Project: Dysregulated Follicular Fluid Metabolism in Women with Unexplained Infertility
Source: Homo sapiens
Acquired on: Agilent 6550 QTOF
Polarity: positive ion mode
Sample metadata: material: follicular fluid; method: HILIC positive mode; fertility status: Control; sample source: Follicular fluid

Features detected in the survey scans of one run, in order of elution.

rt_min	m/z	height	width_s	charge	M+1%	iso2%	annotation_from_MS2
6.35	448.2549	3.6e4	16	1	29	-
6.35	395.2284	3.5e4	20	1	27	-
6.35	240.1242	3.5e4	41	1	15	13
6.35	482.2602	3.4e4	16	1	30	-
6.35	364.1878	3.4e4	30	1	28	-
6.35	171.1587	3.4e4	15	-	-	-
6.35	240.1794	3.1e4	19	-	-	-
6.35	537.3018	3.1e4	16	1	33	-
6.35	492.2459	3.0e4	12	-	-	-
6.35	270.1902	3.0e4	15	-	-	-
6.35	464.2502	2.8e4	16	-	-	-
6.35	478.2293	2.8e4	16	1	26	-
6.35	450.2361	2.8e4	16	-	-	-
6.35	340.1879	2.8e4	23	1	22	-
6.35	313.2319	2.4e4	12	-	-	-
6.35	437.2404	2.3e4	23	-	-	-
6.35	366.2026	2.2e4	26	-	-	-
6.35	299.2162	2.2e4	12	-	-	-
6.35	435.2256	2.2e4	26	-	-	-
6.35	462.2670	2.0e4	13	-	-	-
6.35	547.2866	2.0e4	12	1	43	-
6.35	519.2907	1.9e4	16	-	-	-
6.35	266.1182	1.9e4	38	-	-	-
6.35	354.2580	1.9e4	9	-	-	-
6.35	254.1950	1.9e4	15	-	-	-
6.35	419.1922	1.8e4	26	1	25	-
6.35	433.2078	1.8e4	30	1	28	-
6.35	535.2873	1.8e4	16	-	-	-
6.35	478.2629	1.8e4	16	-	-	-
6.35	189.1695	1.8e4	12	-	-	-
6.35	311.1613	1.7e4	38	-	-	-
6.35	365.2179	1.6e4	20	-	-	-
6.35	246.1904	1.5e4	12	-	-	-
6.35	521.2718	1.5e4	16	-	-	-
6.35	311.2143	1.4e4	15	-	-	-
6.35	636.3370	1.4e4	30	-	-	-
6.35	260.2055	1.4e4	12	-	-	-
6.35	505.2753	1.3e4	20	-	-	-
6.35	213.1692	1.3e4	38	-	-	-
6.35	317.2261	1.3e4	12	-	-	-
6.35	533.2713	1.3e4	16	-	-	-
6.35	480.2781	1.3e4	16	-	-	-
6.35	508.2789	1.3e4	19	-	-	-
6.35	368.2731	1.3e4	12	-	-	-
6.35	256.2102	1.3e4	15	-	-	-
6.35	247.1088	1.3e4	30	-	-	-
6.35	592.3112	1.2e4	16	1	39	-
6.35	606.3255	1.2e4	19	-	-	-
6.35	424.2540	1.2e4	28	-	-	-
6.35	490.2663	1.2e4	19	-	-	-
6.35	551.3157	1.2e4	16	-	-	-
6.35	327.2101	1.2e4	12	-	-	-
6.35	533.3035	1.2e4	16	-	-	-
6.35	331.2417	1.2e4	9	-	-	-
6.35	116.1055	1.1e4	23	-	-	-
6.35	125.1106	1.1e4	15	-	-	-
6.35	590.3272	1.1e4	16	-	-	-
6.35	175.1533	1.1e4	9	-	-	-
6.35	325.2313	1.1e4	19	-	-	-
6.35	419.2278	1.1e4	34	-	-	-
6.35	341.2253	1.1e4	19	-	-	-
6.35	327.2473	1.1e4	15	-	-	-
6.35	381.2116	1.0e4	30	-	-	-
6.35	111.0903	1.0e4	46	-	-	-
6.35	324.1583	9.9e3	20	-	-	-
6.35	380.2550	9.8e3	12	-	-	-
6.35	156.1478	9.8e3	12	-	-	-
6.35	382.1993	9.8e3	34	-	-	-
6.40	116.0694	1.6e5	23	1	5	-
6.40	354.1669	1.5e5	20	1	20	5
6.40	322.1767	7.6e4	17	1	18	-
6.40	308.1615	5.9e4	21	-	-	-
6.40	468.2458	5.3e4	16	1	24	-
6.40	494.2610	4.8e4	16	-	-	-
6.40	425.2049	4.7e4	20	1	23	-
6.40	338.1706	4.0e4	16	-	-	-
6.40	439.2188	3.8e4	16	-	-	-
6.40	539.2844	3.3e4	17	1	28	-
6.40	480.2446	3.1e4	20	1	27	-
6.40	363.2028	3.0e4	16	-	-	-
6.40	523.2869	3.0e4	16	1	30	-
6.40	454.2653	2.7e4	25	1	28	-
6.40	440.2493	2.5e4	36	-	-	-
6.40	266.1053	2.4e4	27	-	-	-
6.40	383.2294	2.4e4	28	1	27	-
6.40	553.2968	2.2e4	16	-	-	-
6.40	434.2392	1.9e4	16	-	-	-
6.40	565.2977	1.9e4	20	-	-	-
6.40	511.2866	1.9e4	32	1	32	-
6.40	436.2525	1.8e4	20	-	-	-
6.40	422.2389	1.8e4	24	-	-	-
6.40	525.3014	1.7e4	28	1	34	-
6.40	286.1293	1.7e4	20	-	-	-
6.40	608.3385	1.7e4	20	1	36	-
6.40	409.2422	1.7e4	20	-	-	-
6.40	507.2898	1.7e4	20	-	-	-
6.40	324.1917	1.6e4	28	-	-	-
6.40	594.3244	1.6e4	20	1	30	-
6.40	551.2815	1.5e4	20	-	-	-
6.40	493.2753	1.4e4	24	-	-	-
6.40	236.1470	1.4e4	23	-	-	-
6.40	451.2287	1.3e4	21	-	-	-
6.40	495.2877	1.2e4	32	-	-	-
6.40	549.3000	1.1e4	19	-	-	-
6.40	255.1363	1.1e4	42	-	-	-
6.40	410.2406	1.1e4	20	-	-	-
6.40	582.3242	1.1e4	36	-	-	-
6.40	563.2820	1.0e4	13	-	-	-
6.40	578.3269	9.8e3	20	-	-	-
6.40	596.3374	9.7e3	28	-	-	-
6.45	496.2416	1.7e4	24	-	-	-
6.45	610.3188	1.6e4	21	1	31	-
6.45	510.2558	1.3e4	23	-	-	-
6.45	509.3057	1.3e4	31	-	-	-
6.45	624.3339	1.1e4	17	-	-	-
6.51	758.5627	2.5e4	56	1	42	-	PC 34:2, C42H80NO8P [M+H]+
6.51	703.5682	1.5e4	226	1	40	-
6.51	782.5622	1.4e4	193	-	-	-
6.51	786.5932	1.4e4	56	1	42	-
6.51	406.1524	1.2e4	22	1	29	-
6.51	810.5929	9.5e3	193	1	46	-
6.57	143.0800	9.1e4	18	1	6	-
6.57	203.1482	5.2e4	27	-	-	-
6.57	369.2135	2.9e4	36	-	-	-
6.64	160.1314	5.8e4	15	-	-	-
6.64	298.1778	1.3e4	44	1	26	-
6.64	194.1158	1.1e4	46	-	-	-
6.70	162.1117	7.3e6	16	1	7	1	C7H16NO3+
6.70	102.0900	2.9e4	16	-	-	-
6.77	146.1160	1.5e5	12	-	-	-
6.77	229.1529	8.2e4	16	-	-	-
6.84	132.0758	2.5e6	12	1	4	-
6.84	114.0648	3.0e4	12	-	-	-
6.97	146.0907	2.9e4	19	-	-	-
6.97	365.1026	1.1e4	16	-	-	-
6.97	537.5302	1.1e4	204	1	41	-
6.97	189.1309	9.6e3	46	-	-	-
7.02	129.0645	1.5e5	16	-	-	-
7.02	455.1150	4.3e4	46	-	-	-
7.02	609.2755	3.2e4	247	1	36	8	C33H41N2O9+
7.02	158.1161	1.9e4	19	-	-	-
7.16	175.1170	1.1e5	56	-	-	-
7.16	262.1259	1.5e4	31	-	-	-
7.21	130.0489	9.0e5	19	1	5	-
7.21	258.1085	3.9e5	16	1	8	-
7.21	252.1435	5.3e4	34	-	-	-
7.21	104.1057	5.2e4	16	-	-	-
7.21	191.0386	2.2e4	11	-	-	-
7.21	102.0539	9.9e3	29	-	-	-
7.28	147.0752	2.2e5	14	1	6	-
7.35	239.1044	1.4e5	15	-	-	-
7.35	261.0862	2.0e4	15	-	-	-
7.40	217.1276	1.6e4	11	-	-	-
7.54	159.0750	2.2e5	15	-	-	-
7.54	176.1017	8.4e4	15	1	6	-
7.54	113.0698	3.0e4	15	-	-	-
7.59	349.0824	2.5e4	22	1	19	-
7.59	366.1087	1.9e4	22	-	-	-
7.72	663.4475	1.4e4	197	1	55	16
7.78	248.1103	1.0e4	19	-	-	-
7.78	234.0945	9.7e3	31	-	-	-
7.83	229.1161	1.8e4	45	1	13	-
7.83	252.1584	1.6e4	129	-	-	-
7.91	170.0908	1.2e4	103	-	-	-
7.97	309.1268	2.9e4	23	-	-	-
8.30	249.0745	9.9e4	608	-	-	-
8.30	156.0754	5.7e4	108	1	8	-	C6H9N3O2 [M+H]+
8.42	110.0699	4.0e4	108	-	-	-
8.80	262.0696	2.0e4	622	-	-	-
9.25	250.9854	3.7e4	71	-	-	-
9.38	787.6617	1.7e4	72	1	52	-
9.45	361.0920	3.9e4	30	1	25	12
9.45	813.6767	1.7e4	148	1	50	-	SM 42:2;O2, C47H93N2O6P [M+H]+
9.45	432.1490	1.3e4	186	1	29	-
9.45	815.6908	1.1e4	145	1	46	-
9.50	236.0611	6.3e4	609	-	-	-
9.50	338.3388	1.4e4	194	1	24	-
9.57	275.1030	9.2e4	555	-	-	-
9.63	276.1024	1.3e4	307	-	-	-
9.68	204.0670	8.7e4	532	1	12	4
9.68	346.1398	2.1e4	539	-	-	-
10.06	263.1035	1.8e4	702	-	-	-
10.64	266.1038	1.5e4	216	-	-	-
11.15	139.0488	3.3e4	45	1	8	-	C6H7N2O2+
11.89	276.1417	1.0e4	15	-	-	-
12.38	266.1061	1.6e4	236	-	-	-
12.44	176.0719	2.8e4	591	-	-	-
12.73	295.1295	4.2e4	524	-	-	-	C11H23N2O5S+
12.73	366.1664	3.3e4	579	-	-	-
12.84	220.0798	9.5e3	486	-	-	-
12.91	270.0982	1.1e4	559	-	-	-
13.09	212.0935	3.2e5	583	1	11	-
14.41	276.1157	7.6e4	18	1	16	-	C10H18N3O6+
14.41	147.0749	1.5e4	21	-	-	-
14.59	148.0587	3.9e4	21	1	8	-
14.59	130.0482	3.3e4	28	1	7	-
14.77	144.1006	1.7e4	671	-	-	-
15.06	151.0403	1.3e4	395	-	-	-
15.17	191.0717	3.8e4	502	-	-	-
15.24	451.2198	1.2e4	642	-	-	-
15.30	237.0583	2.3e4	605	-	-	-
15.35	136.0108	1.1e4	349	-	-	-
15.42	160.0480	3.4e4	338	-	-	-
15.42	276.1026	1.3e4	170	-	-	-
15.48	218.0822	1.8e4	615	-	-	-
15.53	177.0562	9.6e4	341	1	11	-
15.53	214.0915	1.4e4	569	1	14	-
15.60	289.1187	1.6e4	626	-	-	-
15.60	437.2026	1.4e4	639	1	27	-
15.66	235.0595	6.6e5	609	-	-	-
15.66	135.0097	1.5e5	341	-	-	-
15.66	136.0603	2.4e4	568	-	-	-
15.66	133.0302	1.2e4	466	-	-	-
15.66	161.0600	1.2e4	365	-	-	-
15.66	161.0439	1.1e4	345	-	-	-
15.71	131.0143	2.8e4	342	1	9	-
15.71	380.1823	2.7e4	645	-	-	-
15.77	137.0251	8.8e4	376	-	-	-
15.83	309.1450	2.3e4	589	-	-	-
15.83	406.1524	1.2e4	558	-	-	-
15.95	362.1709	1.0e4	722	-	-	-
16.01	348.1553	1.4e4	710	-	-	-
16.12	159.0458	3.5e5	345	-	-	-
16.12	266.1190	1.0e4	96	-	-	-
16.18	116.9991	3.2e4	349	-	-	-
16.18	152.0553	1.1e4	511	-	-	-
16.48	310.1607	1.5e4	185	-	-	-
16.54	274.2716	7.8e4	35	1	17	-
16.54	302.3027	3.2e4	32	1	19	69
16.59	609.2756	9.1e4	81	1	33	7	C33H41N2O9+
16.59	230.2455	4.0e4	35	1	15	-
16.59	284.3285	2.5e4	32	1	19	-
16.59	330.3334	2.4e4	29	1	22	52
16.59	258.2764	1.9e4	35	1	18	-
16.59	250.0773	1.5e4	605	-	-	-
16.59	344.3127	1.3e4	29	1	22	-
16.59	326.3748	1.3e4	28	1	22	-
16.59	286.3076	1.2e4	32	-	-	-
16.59	364.0620	9.8e3	519	-	-	-
16.65	338.3389	1.5e5	14	1	21	-
16.65	391.2811	1.4e5	14	1	22	-
16.65	149.0242	8.3e4	267	1	7	-
16.65	413.2623	2.6e4	11	-	-	-
16.65	121.0313	2.1e4	383	-	-	-
16.65	358.3646	1.2e4	28	-	-	-
16.71	419.3117	5.5e4	15	1	27	-
16.71	377.0012	3.8e4	35	1	16	49
16.71	375.0031	2.0e4	39	1	16	-
16.71	425.2634	1.1e4	18	-	-	-
16.77	703.5686	6.4e4	15	1	39	13
16.77	447.3424	1.4e4	11	-	-	-
16.77	488.3894	1.0e4	15	-	-	-
16.83	782.5625	4.0e4	18	1	49	-
16.83	731.5990	1.9e4	18	1	45	-
16.83	516.4178	1.9e4	21	1	31	-
16.83	806.5613	1.6e4	14	-	-	-
16.83	662.4938	1.5e4	14	-	-	-
16.89	758.5632	7.2e4	18	1	42	-	PC 34:2, C42H80NO8P [M+H]+
16.89	784.5768	2.7e4	15	1	39	-
16.89	760.5766	2.6e4	18	1	39	17
16.89	375.2585	1.9e4	39	2	48	-
16.89	544.4518	1.2e4	18	-	-	-
16.89	224.1288	9.9e3	717	-	-	-
16.95	537.5309	1.1e5	21	-	-	-
16.95	786.5937	5.0e4	14	1	45	19
16.95	810.5931	3.0e4	18	1	49	-
16.95	811.6610	2.9e4	17	1	48	-
16.95	515.4081	2.7e4	17	-	-	-
16.95	759.6297	2.3e4	18	1	48	-
16.95	532.4319	2.0e4	13	1	28	-
16.95	785.6458	1.7e4	17	1	64	-
16.95	812.6074	1.2e4	17	-	-	-
17.01	663.4491	2.9e5	13	1	42	8
17.01	565.5620	1.1e5	17	1	35	6
17.01	680.4738	2.2e4	13	1	43	-	C42H67NO4P+
17.01	721.4996	1.2e4	17	-	-	-
17.07	787.6624	1.2e5	21	1	47	13
17.07	813.6779	1.1e5	17	1	47	-	SM 42:2;O2, C47H93N2O6P [M+H]+
17.07	600.5136	9.6e3	18	-	-	-
17.12	801.6773	4.5e4	21	1	47	12
17.12	593.5922	2.3e4	25	1	39	-	C38H77N2O2+
17.12	628.5445	1.8e4	17	1	36	-
17.18	815.6934	1.5e5	25	1	46	11	SM 42:1;O2, C47H95N2O6P [M+H]+
17.18	250.9851	1.9e4	50	-	-	-
17.18	522.5917	1.0e4	71	1	41	-
17.24	656.5763	3.0e4	22	1	40	-
17.24	682.5912	1.2e4	19	1	45	-
17.30	455.1150	8.0e4	50	1	21	9
17.30	684.6070	3.3e4	18	1	41	-
17.30	454.1179	1.6e4	54	-	-	-
17.30	601.3494	1.1e4	39	1	37	-
17.30	177.1366	1.1e4	22	-	-	-
17.30	573.3184	1.1e4	39	1	32	-
17.30	710.6219	1.1e4	18	-	-	-
17.36	361.0914	2.5e4	46	1	28	-
17.43	712.6378	2.6e4	18	1	43	-
17.43	305.1116	1.4e4	28	-	-	-
17.43	234.0753	1.2e4	35	-	-	-
17.43	738.6529	1.2e4	21	1	49	-
17.48	792.6999	3.0e4	17	1	51	-
17.48	766.6842	3.0e4	17	1	49	-
17.48	740.6684	2.7e4	21	1	45	-
17.48	818.7147	1.8e4	17	1	57	-
17.48	754.6832	1.3e4	17	1	49	-
17.48	778.6841	1.1e4	18	1	53	-
17.54	794.7161	6.7e4	17	1	48	-	C49H96NO6+
17.54	820.7316	6.6e4	17	1	52	-
17.54	896.7625	6.5e4	17	1	60	-
17.54	768.6997	4.1e4	21	1	46	12
17.54	782.7151	3.5e4	17	1	45	-
17.54	806.7155	3.2e4	17	1	51	-
17.54	780.6998	2.8e4	17	1	51	-
17.54	870.7393	1.5e4	17	1	61	-
17.54	832.7303	1.4e4	17	1	60	-
17.54	903.7320	1.1e4	17	1	60	-
17.54	877.7193	9.8e3	17	-	-	-
17.60	874.7788	2.3e5	18	1	54	-	C55H100O6 [M+NH4]+
17.60	898.7773	1.4e5	17	1	54	-
17.60	900.7932	1.3e5	18	1	49	-
17.60	872.7631	1.2e5	17	1	56	-
17.60	848.7629	9.9e4	18	1	53	-
17.60	822.7470	9.6e4	18	1	48	-	C51H100NO6+
17.60	796.7311	6.8e4	18	1	45	12
17.60	369.3482	6.7e4	21	1	27	-
17.60	808.7313	5.9e4	17	1	48	-
17.60	810.7457	4.5e4	18	1	46	12
17.60	834.7467	4.0e4	14	1	53	-
17.60	846.7465	3.4e4	17	1	56	-
17.60	666.6117	1.6e4	21	1	49	30
17.60	879.7337	1.5e4	14	1	54	-
17.60	523.4665	1.3e4	25	1	37	-
17.60	860.7612	1.2e4	18	1	66	-
17.60	575.4973	1.2e4	21	1	38	-
17.60	601.5131	1.2e4	18	-	-	-
17.60	549.4821	1.1e4	21	1	38	-
17.65	876.7934	1.9e5	18	1	48	30	C55H106NO6+
17.65	850.7781	1.3e5	18	1	50	23
17.65	902.8082	1.0e5	18	1	52	29
17.65	824.7614	6.0e4	18	1	48	13
17.65	836.7613	4.6e4	18	1	51	-
17.65	862.7761	2.2e4	18	1	60	-
17.65	838.7743	2.2e4	18	1	39	-
17.65	577.5130	2.2e4	22	1	37	-
17.65	551.4979	1.8e4	25	1	35	-
17.65	864.7903	1.6e4	15	1	52	-
17.65	603.5276	1.1e4	22	-	-	-
17.65	881.7471	9.6e3	18	1	52	-
17.72	994.3204	2.0e4	15	1	99	85
17.72	341.3016	1.9e4	43	1	23	-
17.78	359.3120	1.6e4	48	1	24	-
21.05	250.9861	7.2e5	20	1	2	-
21.05	473.9541	1.7e5	16	-	-	-
21.05	223.9745	6.8e4	16	-	-	-
21.05	265.0011	6.7e4	20	-	-	-
21.05	272.9674	4.8e4	16	-	-	-
21.05	367.0905	2.1e4	20	-	-	-
21.05	294.9488	1.6e4	20	-	-	-
21.05	309.0371	1.1e4	20	-	-	-
